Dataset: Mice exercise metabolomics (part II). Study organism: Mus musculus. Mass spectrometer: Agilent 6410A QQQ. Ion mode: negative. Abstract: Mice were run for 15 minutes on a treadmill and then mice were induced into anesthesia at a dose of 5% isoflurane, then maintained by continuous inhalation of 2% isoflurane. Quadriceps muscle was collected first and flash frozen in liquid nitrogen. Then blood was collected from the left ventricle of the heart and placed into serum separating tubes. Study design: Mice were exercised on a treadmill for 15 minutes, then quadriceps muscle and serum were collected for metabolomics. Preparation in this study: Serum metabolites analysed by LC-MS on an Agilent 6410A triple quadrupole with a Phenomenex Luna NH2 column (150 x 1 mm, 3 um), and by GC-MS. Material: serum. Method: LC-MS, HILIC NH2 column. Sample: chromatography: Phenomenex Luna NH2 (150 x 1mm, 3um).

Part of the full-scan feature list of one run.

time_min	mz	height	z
29.67	366.889	7.7e2	-
29.69	171.142	1.7e3	-
29.69	263.060	1.1e3	-
29.71	262.067	7.1e2	-
29.71	334.150	6.8e2	-
29.72	227.207	1.6e3	-
29.72	177.044	9.5e2	-
29.72	130.999	7.5e2	-
29.72	1033.989	6.4e2	-
29.74	136.939	1.2e3	-
29.74	594.965	7.1e2	-
29.74	130.994	6.4e2	-
29.76	417.079	9.4e2	-
29.76	230.992	8.9e2	-
29.76	196.906	8.9e2	-
29.76	253.022	7.3e2	-
29.77	199.173	1.4e3	-
29.77	193.060	1.4e3	-
29.77	292.895	1.2e3	-
29.77	209.073	9.4e2	-
29.77	276.931	6.9e2	-
29.79	265.149	2.0e3	-
29.79	259.926	6.8e2	-
29.79	276.937	6.5e2	-
29.81	208.073	1.8e3	-
29.81	365.030	6.6e2	-
29.81	160.843	6.4e2	-
29.84	193.056	1.6e3	-
29.84	230.987	9.2e2	-
29.84	271.160	8.7e2	-
29.84	195.039	8.1e2	-
29.84	313.910	7.5e2	-
29.86	272.884	1.7e3	-
29.86	235.182	1.4e3	-
29.86	256.241	1.3e3	-
29.86	380.978	9.2e2	-
29.86	271.089	7.3e2	-
29.86	335.905	6.5e2	-
29.87	256.236	1.2e3	-
29.87	263.059	1.2e3	-
29.89	209.069	1.0e3	-
29.89	130.998	8.1e2	-
29.91	806.991	7.9e2	-
29.91	855.978	7.9e2	-
29.91	241.222	7.5e2	-
29.92	196.910	1.0e3	-
29.92	444.981	7.6e2	-
29.94	268.158	8.7e2	-
29.94	234.010	7.3e2	-
29.96	1040.038	1.1e3	-
29.96	234.006	8.3e2	-
29.97	214.918	1.1e3	-
29.97	331.108	6.9e2	-
29.97	250.044	6.4e2	-
29.99	330.925	1.5e3	-
29.99	287.915	1.3e3	-
29.99	313.915	6.9e2	-
29.99	350.864	6.6e2	-
30.01	59.019	8.5e2	-
30.02	234.926	2.0e3	1
30.02	143.111	1.3e3	-
30.02	314.909	1.0e3	-
30.04	234.929	1.9e3	-
30.04	310.905	1.1e3	-
30.04	276.936	8.1e2	-
30.04	280.987	7.9e2	-
30.06	197.812	2.2e3	-
30.06	329.096	7.8e2	-
30.07	966.999	2.2e3	-
30.07	339.035	1.3e3	-
30.07	292.896	1.1e3	-
30.07	130.995	7.3e2	-
30.07	129.095	6.8e2	-
30.07	289.912	6.6e2	-
30.07	198.958	6.5e2	-
30.07	644.962	6.5e2	-
30.09	325.022	1.8e3	-
30.09	208.072	1.6e3	-
30.09	417.070	1.1e3	-
30.09	744.955	9.9e2	-
30.09	274.053	9.7e2	-
30.09	345.092	7.8e2	-
30.09	141.019	6.9e2	-
30.11	59.017	9.3e2	-
30.11	880.021	6.6e2	-
30.11	268.904	6.5e2	-
30.12	174.956	9.9e2	-
30.12	356.996	6.8e2	-
30.14	195.814	1.6e3	-
30.16	982.998	1.7e3	1
30.16	212.933	7.1e2	-
30.17	997.014	1.2e3	-
30.17	160.843	1.0e3	-
30.24	257.931	7.5e2	-
30.26	271.165	9.9e2	-
30.26	417.082	9.3e2	-
30.26	644.967	6.5e2	-
30.29	136.939	1.4e3	-
30.29	234.008	7.2e2	-
30.31	209.936	1.6e3	-
